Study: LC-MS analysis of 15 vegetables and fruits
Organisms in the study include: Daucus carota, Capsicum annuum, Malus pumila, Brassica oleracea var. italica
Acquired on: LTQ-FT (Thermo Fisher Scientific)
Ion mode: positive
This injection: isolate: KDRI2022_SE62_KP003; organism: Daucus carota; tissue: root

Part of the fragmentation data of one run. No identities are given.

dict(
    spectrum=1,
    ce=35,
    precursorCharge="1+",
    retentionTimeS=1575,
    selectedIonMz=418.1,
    peakList=[(374.1, 100), (400.1, 58), (356.1, 39), (332.2, 29), (170.0, 24), (151.9, 15), (338.2, 9), (134.0, 5), (314.2, 2)]
)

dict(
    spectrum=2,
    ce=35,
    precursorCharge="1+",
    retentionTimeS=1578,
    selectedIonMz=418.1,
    peakList=[(374.2, 100), (400.2, 58), (356.2, 43), (332.2, 28), (170.1, 28), (151.9, 16), (338.2, 10), (133.9, 5), (135.9, 3)]
)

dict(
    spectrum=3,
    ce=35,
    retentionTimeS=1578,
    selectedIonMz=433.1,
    peakList=[(389.2, 100), (314.1, 18), (399.3, 10), (271.1, 6), (150.1, 4), (209.1, 4), (219.1, 3), (253.0, 3), (387.1, 3), (176.1, 2)]
)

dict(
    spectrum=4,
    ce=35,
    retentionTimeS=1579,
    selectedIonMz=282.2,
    peakList=[(229.0, 100), (246.8, 32), (169.8, 19), (162.9, 12), (264.1, 8), (84.9, 8), (266.0, 7), (246.1, 7), (272.8, 5), (240.8, 3), (211.0, 3), (265.1, 3)]
)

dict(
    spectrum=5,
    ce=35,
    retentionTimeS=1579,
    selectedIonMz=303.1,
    peakList=[(285.2, 100), (257.0, 12), (109.9, 9), (156.0, 7), (261.8, 5), (267.2, 4), (275.2, 3), (165.2, 3), (263.1, 3), (286.2, 2), (137.9, 2), (297.3, 2), (293.8, 2), (181.9, 2)]
)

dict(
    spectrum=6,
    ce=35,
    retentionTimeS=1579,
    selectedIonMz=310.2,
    peakList=[(213.1, 100), (291.9, 50), (195.0, 48), (125.9, 32), (282.4, 11), (97.9, 10), (293.1, 10), (281.4, 9), (300.8, 9), (301.5, 8), (268.4, 8), (303.5, 7), (115.9, 6), (167.1, 6)]
)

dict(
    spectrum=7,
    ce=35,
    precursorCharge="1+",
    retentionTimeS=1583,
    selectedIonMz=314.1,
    peakList=[(297.0, 100), (296.2, 38), (134.8, 26), (136.0, 4), (199.1, 2)]
)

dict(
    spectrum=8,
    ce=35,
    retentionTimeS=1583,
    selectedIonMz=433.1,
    peakList=[(389.1, 100), (314.2, 19), (399.1, 10), (271.0, 5), (150.0, 5), (253.0, 4), (227.0, 4), (209.0, 4), (176.1, 4), (175.0, 3), (218.9, 2), (346.2, 2), (414.6, 2)]
)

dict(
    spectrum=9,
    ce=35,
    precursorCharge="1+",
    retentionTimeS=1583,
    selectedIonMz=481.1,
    peakList=[(352.0, 100), (463.2, 10)]
)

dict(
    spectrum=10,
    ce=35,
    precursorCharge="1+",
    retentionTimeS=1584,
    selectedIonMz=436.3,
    peakList=[(390.9, 100), (419.0, 6), (148.8, 4), (378.7, 4), (392.2, 4), (367.8, 3), (304.9, 2), (351.8, 2)]
)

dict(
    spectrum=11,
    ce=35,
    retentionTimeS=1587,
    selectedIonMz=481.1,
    peakList=[(352.1, 100), (463.2, 8), (335.0, 3)]
)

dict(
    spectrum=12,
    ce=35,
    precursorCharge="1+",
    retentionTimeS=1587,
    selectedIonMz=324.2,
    peakList=[(268.1, 100), (212.0, 4)]
)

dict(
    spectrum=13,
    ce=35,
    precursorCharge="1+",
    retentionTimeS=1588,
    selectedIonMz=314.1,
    peakList=[(296.8, 100), (134.9, 20), (296.0, 20), (199.0, 4), (135.9, 4), (250.7, 2), (242.9, 2), (273.1, 2)]
)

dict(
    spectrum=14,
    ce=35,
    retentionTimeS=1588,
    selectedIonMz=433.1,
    peakList=[(389.2, 100), (314.2, 21), (399.2, 10), (150.0, 5), (271.0, 4), (253.1, 3), (209.1, 3), (176.0, 2), (414.4, 2)]
)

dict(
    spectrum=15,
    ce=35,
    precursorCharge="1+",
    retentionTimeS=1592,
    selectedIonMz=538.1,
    peakList=[(334.0, 100), (409.1, 80), (520.2, 14), (306.0, 13), (231.0, 7), (317.1, 6), (463.1, 2)]
)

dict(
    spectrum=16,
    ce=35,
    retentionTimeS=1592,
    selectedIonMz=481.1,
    peakList=[(352.0, 100), (463.1, 7), (335.1, 3)]
)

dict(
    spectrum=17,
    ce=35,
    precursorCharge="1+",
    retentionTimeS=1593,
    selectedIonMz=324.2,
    peakList=[(268.1, 100), (212.1, 3)]
)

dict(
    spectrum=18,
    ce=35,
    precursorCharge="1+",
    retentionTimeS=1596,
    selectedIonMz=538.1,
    peakList=[(334.1, 100), (335.0, 79), (409.0, 73), (410.0, 69), (521.2, 12), (307.0, 12), (306.0, 11), (231.0, 7), (317.1, 5), (520.2, 5), (232.0, 4), (318.2, 4)]
)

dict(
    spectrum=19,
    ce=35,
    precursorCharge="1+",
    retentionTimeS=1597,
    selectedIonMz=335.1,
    peakList=[(317.1, 100), (289.0, 97), (307.1, 97), (195.1, 55), (317.9, 37), (316.3, 32), (325.6, 25), (232.0, 24), (326.5, 24), (290.0, 21), (306.0, 20), (291.0, 18), (315.1, 16), (310.5, 15)]
)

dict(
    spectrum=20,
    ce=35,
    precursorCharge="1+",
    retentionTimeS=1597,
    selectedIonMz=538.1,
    peakList=[(336.1, 100), (411.1, 90), (335.3, 32), (410.2, 20), (334.0, 20), (522.2, 18), (308.1, 12), (409.0, 8), (319.1, 6), (230.9, 5), (233.1, 5), (307.0, 2)]
)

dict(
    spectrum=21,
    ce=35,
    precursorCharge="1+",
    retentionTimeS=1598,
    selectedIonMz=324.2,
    peakList=[(268.1, 100), (212.1, 3)]
)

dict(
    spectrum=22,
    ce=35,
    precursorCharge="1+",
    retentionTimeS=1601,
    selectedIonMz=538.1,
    peakList=[(335.0, 100), (410.1, 87), (334.0, 61), (409.1, 32), (521.2, 21), (307.1, 10), (306.0, 6), (231.0, 5), (318.1, 5), (232.1, 4), (317.0, 3)]
)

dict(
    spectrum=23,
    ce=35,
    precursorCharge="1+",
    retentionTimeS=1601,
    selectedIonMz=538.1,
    peakList=[(336.0, 100), (411.1, 69), (410.3, 29), (335.2, 29), (334.1, 19), (522.1, 15), (409.1, 12), (308.1, 11), (319.0, 7), (233.1, 3), (231.0, 3), (306.0, 2), (521.3, 2)]
)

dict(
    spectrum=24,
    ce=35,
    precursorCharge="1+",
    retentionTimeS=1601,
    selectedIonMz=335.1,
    peakList=[(317.0, 100), (289.1, 86), (307.1, 79), (195.1, 39), (318.1, 39), (299.1, 27), (290.1, 24), (228.9, 23), (316.2, 19), (291.0, 19), (287.3, 19), (202.8, 16), (306.3, 15), (232.1, 14)]
)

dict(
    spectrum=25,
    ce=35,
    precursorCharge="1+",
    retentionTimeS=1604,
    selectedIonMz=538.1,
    peakList=[(335.0, 100), (410.1, 81), (334.0, 77), (409.0, 36), (521.2, 23), (306.0, 13), (307.1, 11), (231.0, 6), (317.1, 5), (232.0, 5), (318.1, 4)]
)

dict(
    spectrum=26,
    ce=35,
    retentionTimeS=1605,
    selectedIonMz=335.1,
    peakList=[(317.1, 100), (289.1, 44), (195.0, 38), (325.5, 29), (299.2, 21), (214.7, 19), (231.1, 18), (317.9, 16), (290.9, 12), (307.1, 11), (275.1, 11), (172.9, 10), (257.9, 9), (149.0, 9)]
)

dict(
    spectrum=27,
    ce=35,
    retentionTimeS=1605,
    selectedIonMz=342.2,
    peakList=[(227.1, 100), (333.1, 86), (324.3, 58), (336.6, 39), (254.9, 21), (288.4, 20), (297.2, 20), (323.5, 15), (301.0, 10), (116.0, 10), (284.3, 7), (312.9, 7), (325.1, 7), (334.1, 6)]
)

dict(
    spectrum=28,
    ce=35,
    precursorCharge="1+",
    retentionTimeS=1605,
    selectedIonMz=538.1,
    peakList=[(336.0, 100), (411.1, 89), (335.2, 17), (522.1, 13), (334.0, 11), (308.1, 10), (410.0, 5), (319.0, 5), (409.0, 4), (231.2, 4), (307.4, 3), (306.1, 2), (317.1, 2), (233.0, 2)]
)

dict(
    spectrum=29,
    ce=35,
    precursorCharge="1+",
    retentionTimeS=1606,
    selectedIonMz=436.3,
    peakList=[(391.0, 100), (426.9, 10), (378.7, 8), (418.3, 5), (424.6, 5), (328.2, 4), (410.6, 3), (148.9, 3), (379.3, 3), (334.8, 3), (406.3, 3), (392.1, 3), (240.0, 2), (403.0, 2)]
)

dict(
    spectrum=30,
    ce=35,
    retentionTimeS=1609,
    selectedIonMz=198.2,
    peakList=[(96.9, 100), (83.0, 84), (180.0, 84), (106.9, 68), (94.8, 65), (121.0, 63), (92.9, 61), (68.9, 54), (80.9, 46), (100.0, 41), (110.9, 39), (114.0, 39), (66.9, 26), (78.9, 26)]
)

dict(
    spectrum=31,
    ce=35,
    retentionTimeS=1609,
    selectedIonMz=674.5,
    peakList=[(656.2, 100), (600.5, 99), (629.2, 90), (525.2, 82), (661.1, 79), (275.2, 60), (636.3, 59), (584.0, 57), (429.2, 50), (459.4, 47), (665.7, 44), (657.6, 43), (576.0, 39), (613.1, 36)]
)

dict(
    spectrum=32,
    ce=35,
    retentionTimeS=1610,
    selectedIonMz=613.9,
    peakList=[(570.3, 100), (355.1, 95), (511.3, 79), (601.5, 78), (593.0, 74), (485.1, 73), (484.1, 44), (588.7, 42), (326.3, 38), (508.2, 38), (596.4, 32), (427.4, 31), (524.3, 31), (577.4, 29)]
)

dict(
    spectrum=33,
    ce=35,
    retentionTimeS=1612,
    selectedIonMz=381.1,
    peakList=[(213.1, 100), (266.1, 14), (310.2, 12), (363.2, 11), (335.1, 8), (372.3, 8), (219.2, 6), (200.2, 4), (351.1, 4), (201.0, 3), (307.3, 3), (168.8, 3), (249.2, 2)]
)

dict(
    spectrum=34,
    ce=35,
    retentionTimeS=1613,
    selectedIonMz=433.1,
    peakList=[(389.1, 100), (314.2, 16), (399.1, 13), (271.1, 6), (149.9, 6), (415.1, 4), (227.1, 4), (219.1, 3), (209.1, 3), (414.3, 3), (253.1, 3), (176.0, 3), (387.2, 2), (175.0, 2)]
)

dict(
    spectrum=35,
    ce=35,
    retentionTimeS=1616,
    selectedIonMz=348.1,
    peakList=[(330.1, 100)]
)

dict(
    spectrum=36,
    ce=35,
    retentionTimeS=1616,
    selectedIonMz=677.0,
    peakList=[(648.0, 100), (568.0, 79), (658.6, 71), (506.2, 63), (655.6, 41), (513.4, 37), (335.1, 32), (591.0, 32), (472.5, 32), (545.3, 30), (499.5, 29), (547.1, 29), (412.0, 27), (511.3, 26)]
)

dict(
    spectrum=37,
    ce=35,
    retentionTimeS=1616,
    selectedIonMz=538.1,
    peakList=[(334.1, 100), (409.1, 67), (306.1, 13), (520.1, 11), (231.0, 7), (473.6, 7), (316.9, 4), (436.2, 2)]
)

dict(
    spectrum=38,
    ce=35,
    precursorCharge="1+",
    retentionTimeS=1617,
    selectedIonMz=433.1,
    peakList=[(389.2, 100), (314.1, 21), (399.2, 9), (227.1, 5), (150.0, 4), (271.2, 4), (176.1, 3), (219.1, 3), (415.2, 3), (209.1, 2), (387.2, 2), (411.6, 2), (175.0, 2)]
)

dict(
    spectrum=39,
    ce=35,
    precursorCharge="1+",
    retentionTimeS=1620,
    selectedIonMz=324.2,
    peakList=[(268.1, 100), (212.1, 3)]
)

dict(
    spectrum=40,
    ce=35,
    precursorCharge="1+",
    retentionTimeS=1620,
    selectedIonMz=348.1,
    peakList=[(330.1, 100)]
)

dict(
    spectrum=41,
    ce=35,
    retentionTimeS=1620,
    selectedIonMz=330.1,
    peakList=[(167.9, 100), (149.9, 47), (312.1, 4), (284.9, 4)]
)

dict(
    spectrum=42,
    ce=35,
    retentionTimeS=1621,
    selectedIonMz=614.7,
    peakList=[(597.1, 100), (329.9, 71), (588.8, 71), (602.9, 60), (596.1, 59), (484.9, 51), (399.1, 50), (445.8, 45), (396.4, 40), (411.1, 36), (300.1, 29), (482.2, 28), (551.8, 26), (384.5, 25)]
)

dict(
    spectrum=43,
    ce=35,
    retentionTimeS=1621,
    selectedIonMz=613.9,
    peakList=[(484.2, 100), (595.2, 73), (570.7, 68), (485.1, 64), (582.5, 54), (596.1, 42), (355.1, 38), (415.1, 33), (577.5, 27), (487.0, 23), (524.3, 20), (347.0, 19), (482.2, 17), (380.8, 16)]
)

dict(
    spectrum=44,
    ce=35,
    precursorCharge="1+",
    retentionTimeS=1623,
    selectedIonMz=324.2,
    peakList=[(268.1, 100), (212.1, 3)]
)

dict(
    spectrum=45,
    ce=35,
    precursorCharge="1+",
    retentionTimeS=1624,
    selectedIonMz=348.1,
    peakList=[(330.1, 100)]
)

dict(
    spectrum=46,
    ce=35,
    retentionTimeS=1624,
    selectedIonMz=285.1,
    peakList=[(152.9, 100), (197.1, 5), (243.2, 5), (123.0, 4), (267.1, 4), (225.0, 3), (155.0, 3), (147.0, 2)]
)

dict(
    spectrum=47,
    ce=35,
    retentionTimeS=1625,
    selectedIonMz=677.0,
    peakList=[(477.8, 100), (599.4, 87), (666.2, 85), (652.6, 85), (197.2, 81), (529.2, 76), (335.3, 74), (478.5, 73), (349.2, 71), (515.5, 71), (602.8, 66), (594.6, 61), (461.3, 60), (545.6, 55)]
)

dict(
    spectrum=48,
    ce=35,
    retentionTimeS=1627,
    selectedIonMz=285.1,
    peakList=[(152.9, 100), (243.1, 4), (123.0, 4), (267.1, 3), (197.1, 3), (225.1, 3), (147.0, 2)]
)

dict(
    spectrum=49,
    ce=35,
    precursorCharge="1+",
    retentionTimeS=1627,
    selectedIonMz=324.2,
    peakList=[(268.1, 100), (212.1, 3)]
)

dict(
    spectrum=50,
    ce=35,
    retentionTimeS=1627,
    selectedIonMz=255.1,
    peakList=[(237.0, 100), (164.0, 25), (181.1, 3)]
)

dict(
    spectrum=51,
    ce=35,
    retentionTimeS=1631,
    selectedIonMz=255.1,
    peakList=[(237.1, 100), (164.0, 25), (130.1, 3), (181.1, 3)]
)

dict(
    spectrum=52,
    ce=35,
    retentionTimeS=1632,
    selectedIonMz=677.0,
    peakList=[(513.4, 100), (515.4, 88), (647.9, 73), (611.0, 69), (633.0, 63), (428.5, 63), (626.5, 55), (661.8, 50), (571.9, 49), (359.4, 48), (512.3, 43), (225.2, 39), (427.3, 36), (465.9, 34)]
)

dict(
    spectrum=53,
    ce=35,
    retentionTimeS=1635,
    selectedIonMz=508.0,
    peakList=[(283.0, 100), (166.1, 98), (403.5, 97), (478.1, 93), (322.5, 87), (502.4, 86), (469.5, 84), (223.4, 79), (490.1, 74), (339.8, 64), (464.9, 62), (427.7, 54), (315.1, 54), (392.6, 53)]
)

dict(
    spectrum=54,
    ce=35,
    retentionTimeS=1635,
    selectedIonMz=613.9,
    peakList=[(355.0, 100), (245.1, 60), (369.1, 52), (588.4, 51), (484.1, 46), (257.2, 43), (601.9, 41), (604.4, 31), (466.2, 29), (537.4, 27), (597.5, 25), (334.1, 23), (323.9, 20), (577.0, 20)]
)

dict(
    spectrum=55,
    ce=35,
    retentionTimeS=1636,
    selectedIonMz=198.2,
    peakList=[(96.9, 100), (82.8, 89), (107.0, 59), (180.0, 57), (121.0, 53), (92.9, 51), (68.9, 47), (80.9, 46), (94.9, 45), (110.9, 33), (128.0, 31), (100.0, 29), (114.0, 27), (66.8, 21)]
)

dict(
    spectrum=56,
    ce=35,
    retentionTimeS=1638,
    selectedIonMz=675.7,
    peakList=[(473.2, 100), (309.3, 77), (645.1, 73), (546.6, 66), (642.7, 66), (620.3, 62), (640.0, 53), (397.2, 46), (593.3, 42), (316.2, 41), (658.4, 40), (415.0, 38), (366.7, 35), (583.4, 35)]
)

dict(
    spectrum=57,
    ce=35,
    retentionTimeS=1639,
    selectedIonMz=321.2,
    peakList=[(236.0, 100), (303.2, 4), (262.2, 2)]
)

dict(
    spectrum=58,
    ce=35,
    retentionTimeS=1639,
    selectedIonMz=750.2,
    peakList=[(715.2, 100), (682.9, 79), (455.1, 68), (617.2, 63), (685.3, 45), (675.5, 44), (632.9, 36), (462.3, 30), (390.1, 29), (323.0, 28), (631.2, 27), (630.4, 25), (549.6, 25), (734.8, 24)]
)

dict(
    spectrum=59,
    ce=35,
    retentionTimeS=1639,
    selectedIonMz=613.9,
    peakList=[(369.2, 100), (355.1, 45), (570.4, 39), (484.1, 36), (595.3, 27), (588.2, 22), (564.3, 17), (440.3, 16), (499.3, 15), (528.6, 15), (342.4, 15), (553.3, 13), (451.1, 13), (222.2, 11)]
)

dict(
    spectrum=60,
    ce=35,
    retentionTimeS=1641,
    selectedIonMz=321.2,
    peakList=[(236.1, 100)]
)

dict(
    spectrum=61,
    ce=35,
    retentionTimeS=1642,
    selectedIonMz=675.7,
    peakList=[(541.7, 100), (658.6, 82), (513.2, 81), (632.9, 66), (657.5, 59), (456.5, 54), (529.4, 49), (284.1, 41), (445.4, 39), (461.8, 38), (539.0, 35), (640.2, 35), (392.8, 28), (514.5, 27)]
)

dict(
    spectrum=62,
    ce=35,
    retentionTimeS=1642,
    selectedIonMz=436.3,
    peakList=[(391.1, 100), (390.5, 14), (418.2, 8), (279.1, 3), (261.0, 3), (166.9, 3), (424.5, 2), (354.6, 2), (260.3, 2), (420.9, 2)]
)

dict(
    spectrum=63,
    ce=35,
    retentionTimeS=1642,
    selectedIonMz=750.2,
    peakList=[(683.7, 100), (546.2, 76), (668.2, 73), (707.5, 68), (534.1, 54), (603.8, 49), (582.6, 49), (605.9, 44), (732.5, 43), (706.0, 40), (731.2, 35), (427.3, 33), (615.9, 22), (390.2, 22)]
)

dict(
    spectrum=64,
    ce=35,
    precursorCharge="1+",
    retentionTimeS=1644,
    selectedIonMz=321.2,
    peakList=[(236.0, 100)]
)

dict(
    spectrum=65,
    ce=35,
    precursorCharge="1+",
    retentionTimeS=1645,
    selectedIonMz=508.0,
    peakList=[(490.0, 100), (442.4, 96), (471.0, 90), (165.9, 83), (462.3, 78), (428.1, 69), (257.2, 68), (433.2, 52), (450.4, 52), (376.5, 50), (427.4, 41), (361.3, 39), (491.1, 35), (498.4, 35)]
)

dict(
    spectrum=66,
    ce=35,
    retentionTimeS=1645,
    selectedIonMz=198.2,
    peakList=[(82.9, 100), (97.0, 81), (106.9, 58), (68.9, 50), (121.0, 47), (180.0, 46), (94.9, 42), (80.8, 41), (92.9, 39), (100.0, 38), (114.0, 30), (128.0, 27), (111.0, 23), (86.0, 21)]
)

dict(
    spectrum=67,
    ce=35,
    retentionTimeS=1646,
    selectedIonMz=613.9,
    peakList=[(369.1, 100), (570.1, 46), (355.2, 45), (595.4, 35), (596.3, 34), (370.0, 20), (213.1, 19), (245.1, 18), (484.0, 17), (600.0, 16), (565.2, 14), (269.3, 14), (451.3, 13), (578.4, 12)]
)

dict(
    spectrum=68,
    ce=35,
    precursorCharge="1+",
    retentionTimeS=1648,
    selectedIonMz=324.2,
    peakList=[(268.2, 100), (212.0, 3)]
)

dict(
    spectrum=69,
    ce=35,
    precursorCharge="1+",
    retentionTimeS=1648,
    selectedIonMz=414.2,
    peakList=[(396.8, 100), (199.0, 86), (294.9, 64), (395.8, 50), (216.9, 46), (378.9, 36), (229.0, 32), (258.7, 25), (323.4, 22), (301.1, 22), (354.8, 22), (226.0, 21), (383.4, 20), (360.8, 19)]
)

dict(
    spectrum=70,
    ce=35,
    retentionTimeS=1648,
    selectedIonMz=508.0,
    peakList=[(443.6, 100), (166.0, 71), (489.6, 54), (460.7, 50), (475.1, 45), (453.5, 44), (499.6, 41), (427.1, 39), (490.2, 35), (333.8, 29), (396.2, 29), (231.1, 23), (454.8, 21), (356.2, 20)]
)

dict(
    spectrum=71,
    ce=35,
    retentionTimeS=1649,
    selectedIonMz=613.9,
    peakList=[(484.1, 100), (355.2, 61), (499.0, 60), (595.3, 49), (369.3, 48), (511.9, 48), (570.5, 39), (588.3, 34), (479.5, 33), (466.7, 28), (532.3, 28), (370.2, 27), (372.1, 25), (341.4, 24)]
)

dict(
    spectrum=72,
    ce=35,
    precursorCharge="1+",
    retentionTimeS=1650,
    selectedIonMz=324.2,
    peakList=[(268.1, 100), (212.0, 3)]
)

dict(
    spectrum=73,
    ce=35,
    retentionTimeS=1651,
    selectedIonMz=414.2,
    peakList=[(199.0, 100), (396.1, 66), (228.7, 57), (324.0, 50), (396.9, 42), (259.0, 33), (295.0, 31), (217.2, 30), (379.1, 25), (294.3, 23), (405.3, 22), (216.5, 15), (391.8, 13), (312.5, 13)]
)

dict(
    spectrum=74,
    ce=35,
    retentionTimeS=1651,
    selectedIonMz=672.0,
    peakList=[(542.2, 100), (623.6, 99), (491.1, 92), (565.8, 84), (653.7, 81), (479.4, 78), (596.0, 73), (654.3, 66), (551.6, 65), (550.8, 64), (454.4, 57), (458.3, 55), (494.2, 46), (275.2, 44)]
)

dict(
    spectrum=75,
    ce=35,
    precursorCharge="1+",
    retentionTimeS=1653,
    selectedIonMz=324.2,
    peakList=[(268.2, 100), (212.0, 3)]
)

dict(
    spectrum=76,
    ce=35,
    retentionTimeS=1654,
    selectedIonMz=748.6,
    peakList=[(730.4, 100), (718.2, 58), (732.4, 28), (655.7, 23), (489.7, 20), (672.2, 18), (632.6, 17), (566.0, 13), (558.1, 12), (546.3, 12), (500.2, 11), (510.2, 10), (332.3, 9), (408.7, 9)]
)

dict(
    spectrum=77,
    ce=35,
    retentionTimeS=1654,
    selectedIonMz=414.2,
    peakList=[(198.9, 100), (396.1, 79), (397.0, 66), (324.0, 55), (294.9, 52), (406.6, 48), (394.2, 40), (217.0, 38), (349.3, 38), (364.8, 37), (286.2, 35), (373.2, 32), (294.1, 32), (301.0, 30)]
)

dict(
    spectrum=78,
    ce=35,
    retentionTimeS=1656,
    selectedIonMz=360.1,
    peakList=[(324.6, 100), (343.0, 90), (342.2, 45), (306.5, 18), (289.0, 12), (351.9, 11), (180.0, 9), (270.2, 7), (318.9, 7), (339.9, 6), (198.1, 6), (116.0, 6), (146.9, 5), (162.9, 5)]
)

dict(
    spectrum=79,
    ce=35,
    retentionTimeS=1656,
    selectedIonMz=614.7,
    peakList=[(384.8, 100), (499.2, 90), (356.3, 75), (399.2, 63), (596.9, 57), (596.1, 56), (500.3, 53), (551.8, 51), (434.2, 41), (217.1, 31), (213.1, 26), (471.3, 25), (380.8, 24), (365.9, 22)]
)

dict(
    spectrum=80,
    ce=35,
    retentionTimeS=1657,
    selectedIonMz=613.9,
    peakList=[(484.2, 100), (588.1, 69), (355.1, 65), (551.2, 49), (589.3, 40), (487.3, 35), (592.4, 30), (595.1, 27), (580.4, 24), (596.0, 23), (466.0, 22), (356.2, 20), (479.6, 18), (384.2, 18)]
)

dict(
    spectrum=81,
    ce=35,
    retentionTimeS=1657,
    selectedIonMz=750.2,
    peakList=[(732.0, 100), (738.1, 90), (683.3, 61), (503.4, 56), (625.3, 48), (577.2, 39), (732.9, 38), (649.2, 37), (579.2, 34), (430.2, 34), (675.6, 32), (617.2, 27), (552.4, 25), (631.2, 23)]
)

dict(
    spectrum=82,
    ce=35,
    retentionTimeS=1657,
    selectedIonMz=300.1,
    peakList=[(138.0, 100), (282.1, 43), (246.1, 18), (161.9, 15), (166.1, 10), (264.1, 8), (119.9, 7), (291.2, 4), (204.0, 4), (290.5, 3), (258.9, 3), (121.0, 3), (94.0, 2), (284.2, 2)]
)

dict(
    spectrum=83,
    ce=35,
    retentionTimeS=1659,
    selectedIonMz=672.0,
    peakList=[(654.3, 100), (636.4, 92), (539.9, 61), (653.4, 61), (626.2, 50), (623.2, 50), (509.2, 50), (584.1, 48), (510.3, 40), (472.3, 38), (556.2, 29), (334.1, 27), (345.1, 27), (402.2, 26)]
)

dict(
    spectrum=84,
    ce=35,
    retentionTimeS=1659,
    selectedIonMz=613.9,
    peakList=[(369.3, 100), (484.1, 87), (570.1, 77), (596.1, 55), (355.2, 55), (552.3, 46), (589.0, 40), (595.2, 38), (577.8, 37), (559.4, 32), (602.3, 32), (263.2, 30), (499.1, 25), (537.0, 25)]
)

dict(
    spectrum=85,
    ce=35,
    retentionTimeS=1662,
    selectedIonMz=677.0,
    peakList=[(641.4, 100), (640.7, 99), (584.1, 67), (474.3, 64), (209.0, 40), (421.2, 38), (371.1, 34), (658.3, 33), (514.0, 31), (578.7, 26), (631.7, 20), (420.1, 15), (325.2, 15), (660.6, 14)]
)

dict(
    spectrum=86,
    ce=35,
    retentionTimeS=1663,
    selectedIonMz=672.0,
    peakList=[(654.2, 100), (635.7, 86), (491.7, 83), (660.8, 60), (477.0, 56), (506.1, 44), (522.3, 43), (563.0, 39), (357.5, 39), (407.3, 34), (578.2, 32), (633.3, 28), (608.1, 26), (574.2, 24)]
)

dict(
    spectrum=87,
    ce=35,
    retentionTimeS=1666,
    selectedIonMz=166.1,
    peakList=[(119.9, 100), (148.9, 4)]
)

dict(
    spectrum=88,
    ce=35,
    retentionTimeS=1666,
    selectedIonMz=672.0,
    peakList=[(623.4, 100), (601.4, 54), (284.8, 48), (635.9, 37), (464.7, 34), (479.4, 32), (307.0, 32), (508.5, 31), (567.1, 30), (442.1, 30), (492.2, 29), (605.5, 28), (627.7, 25), (494.1, 21)]
)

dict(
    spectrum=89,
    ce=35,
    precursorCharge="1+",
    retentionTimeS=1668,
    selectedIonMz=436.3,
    peakList=[(391.0, 100), (418.1, 6), (414.8, 4), (375.1, 3), (387.6, 3), (427.2, 3), (149.0, 3), (362.0, 2), (411.3, 2), (331.9, 2)]
)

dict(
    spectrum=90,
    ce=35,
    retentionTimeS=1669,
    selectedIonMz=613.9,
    peakList=[(369.2, 100), (484.2, 44), (599.2, 38), (555.7, 27), (596.6, 26), (588.5, 26), (595.5, 24), (245.1, 23), (571.8, 21), (513.8, 17), (398.1, 16), (522.0, 16), (534.5, 15), (466.1, 14)]
)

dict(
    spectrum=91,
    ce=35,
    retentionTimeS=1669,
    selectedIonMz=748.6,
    peakList=[(680.2, 100), (649.8, 52), (405.3, 51), (288.4, 48), (609.2, 39), (718.5, 30), (659.7, 19), (576.9, 14), (731.4, 10), (567.8, 9)]
)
